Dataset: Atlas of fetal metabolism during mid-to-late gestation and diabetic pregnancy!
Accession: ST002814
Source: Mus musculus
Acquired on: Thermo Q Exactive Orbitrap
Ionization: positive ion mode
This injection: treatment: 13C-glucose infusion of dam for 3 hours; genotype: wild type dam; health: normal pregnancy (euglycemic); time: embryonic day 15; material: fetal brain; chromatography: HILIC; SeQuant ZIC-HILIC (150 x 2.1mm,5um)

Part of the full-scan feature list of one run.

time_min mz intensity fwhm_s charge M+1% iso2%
25.28 331.1851 4.0e3 58 - - -
25.28 240.1353 3.9e3 61 - - -
25.34 212.1741 2.5e4 36 - - -
25.34 304.2990 1.3e4 54 1 25 -
25.34 171.1201 7.1e3 72 - - -
25.34 178.1152 4.3e3 162 - - -
25.34 167.1469 4.1e3 75 - - -
25.34 148.0965 3.8e3 79 - - -
25.34 299.1595 3.8e3 65 - - -
25.34 162.0911 3.5e3 40 - - -
25.40 212.1113 5.8e3 76 - - -
25.40 171.1046 5.8e3 134 - - -
25.40 366.2095 4.4e3 173 - - -
25.40 245.2102 4.4e3 109 - - -
25.40 167.0814 3.7e3 103 - - -
25.40 199.0965 3.6e3 50 - - -
25.40 452.3933 3.5e3 54 - - -
25.46 171.1733 1.2e4 22 - - -
25.52 194.1538 6.8e3 40 - - -
25.52 227.1633 4.4e3 198 - - -
25.58 241.1441 4.4e3 97 - - -
25.58 150.0911 4.0e3 14 - - -
25.64 212.0141 4.2e4 32 - - -
25.70 202.2162 2.6e4 36 - - -
25.70 380.3359 4.2e3 158 - - -
25.70 154.1224 3.9e3 107 - - -
25.76 198.1487 4.1e3 107 - - -
25.82 239.1485 6.3e3 187 - - -
25.82 343.2047 5.2e3 192 - - -
25.82 538.0111 4.9e3 106 - - -
25.82 143.0700 4.6e3 36 - - -
25.82 171.1237 4.2e3 29 - - -
25.82 138.0912 4.0e3 112 - - -
25.82 170.0811 3.7e3 108 - - -
25.82 159.0650 3.7e3 35 - - -
25.88 212.1765 4.5e4 71 - - -
25.88 171.1714 1.6e4 49 - - -
25.88 228.2680 7.9e3 82 - - -
25.88 171.1048 6.3e3 118 - - -
25.88 239.2366 6.0e3 78 - - -
25.88 319.1655 4.8e3 208 - - -
25.88 174.0758 4.1e3 24 - - -
25.94 212.0617 3.7e4 43 - - -
25.94 171.0881 1.3e4 54 - - -
25.94 171.1063 6.4e3 43 - - -
25.94 299.1595 3.9e3 81 - - -
25.94 285.1799 3.9e3 25 - - -
25.94 347.1953 3.8e3 43 - - -
25.94 201.1482 3.6e3 61 - - -
26.00 91.0546 6.3e3 53 - - -
26.00 155.0812 3.7e3 24 - - -
26.12 171.1202 8.4e3 35 - - -
26.12 226.1220 4.5e3 42 - - -
26.12 164.1360 4.1e3 169 - - -
26.12 209.0597 3.9e3 46 - - -
26.17 242.1385 4.2e3 28 - - -
26.17 190.1436 3.8e3 21 - - -
26.23 212.1393 7.9e3 35 - - -
26.23 452.3934 4.5e3 57 - - -
26.23 306.2992 4.2e3 57 - - -
26.23 462.1451 3.8e3 46 - - -
26.29 171.1201 7.3e3 36 - - -
26.29 251.1270 4.6e3 264 - - -
26.35 212.0586 2.7e4 18 - - -
26.35 200.2369 9.7e3 82 - - -
26.35 149.0596 4.1e3 39 - - -
26.35 205.1180 4.0e3 18 - - -
26.35 184.0728 3.9e3 39 - - -
26.35 242.1746 3.6e3 43 - - -
26.41 214.2162 6.2e3 39 - - -
26.41 174.1850 6.0e3 57 - - -
26.47 158.1901 3.8e4 64 - - -
26.47 213.1954 6.9e3 71 - - -
26.47 171.1064 6.3e3 35 - - -
26.47 134.0808 4.8e3 175 - - -
26.53 186.2214 3.8e4 125 1 14 -
26.53 324.1433 4.7e3 208 - - -
26.53 410.1829 4.3e3 153 - - -
26.59 257.2213 4.0e3 28 - - -
26.59 148.0965 3.8e3 56 - - -
26.59 192.1382 3.8e3 46 - - -
26.59 230.2105 3.5e3 32 - - -
26.65 212.0906 6.8e4 32 - - -
26.65 212.1783 3.9e4 43 - - -
26.65 123.1169 4.0e3 32 - - -
26.65 159.1934 3.9e3 21 - - -
26.65 460.0335 3.6e3 56 - - -
26.71 326.2063 3.6e3 39 - - -
26.76 208.9345 3.6e3 21 - - -
26.83 173.1363 4.7e3 88 - - -
26.83 142.0263 4.1e3 71 - - -
26.83 153.0505 4.0e3 60 - - -
26.88 239.1485 6.4e3 53 - - -
26.88 150.0911 5.7e3 85 - - -
26.88 239.0410 4.7e3 50 - - -
26.88 408.3672 4.3e3 225 - - -
26.88 231.1584 4.1e3 43 - - -
26.88 226.1591 4.0e3 39 - - -
26.88 143.0701 4.0e3 92 - - -
26.88 159.0650 4.0e3 35 - - -
26.88 180.1129 3.8e3 64 - - -
27.00 190.1436 3.4e3 35 - - -
27.06 212.1311 3.1e4 42 - - -
27.06 212.1175 8.4e3 49 - - -
27.06 194.1539 5.2e3 85 - - -
27.12 212.0604 4.6e4 64 - - -
27.17 171.1201 7.6e3 42 - - -
27.17 452.3933 5.1e3 25 - - -
27.17 318.9379 4.4e3 128 - - -
27.17 239.0976 4.3e3 18 - - -
27.17 155.0813 3.6e3 42 - - -
27.23 242.1382 3.8e3 49 - - -
27.23 421.1989 3.6e3 49 - - -
27.29 212.1276 5.1e4 78 - - -
27.29 138.0912 4.2e3 25 - - -
27.29 331.1853 3.6e3 49 - - -
27.29 141.0657 3.4e3 28 - - -
27.35 104.0823 6.8e3 78 - - -
27.35 118.1001 6.8e3 42 - - -
27.35 239.1774 4.5e3 21 - - -
27.35 199.0963 3.6e3 35 - - -
27.41 186.9522 4.1e3 35 - - -
27.41 216.2319 4.1e3 21 - - -
27.53 380.1903 4.1e3 46 - - -
27.53 242.1747 3.8e3 28 - - -
27.53 139.0864 3.6e3 39 - - -
27.59 112.0507 4.5e3 85 - - -
27.64 212.0129 5.0e4 67 - - -
27.64 257.2214 3.9e3 42 - - -
27.64 233.9824 3.6e3 14 - - -
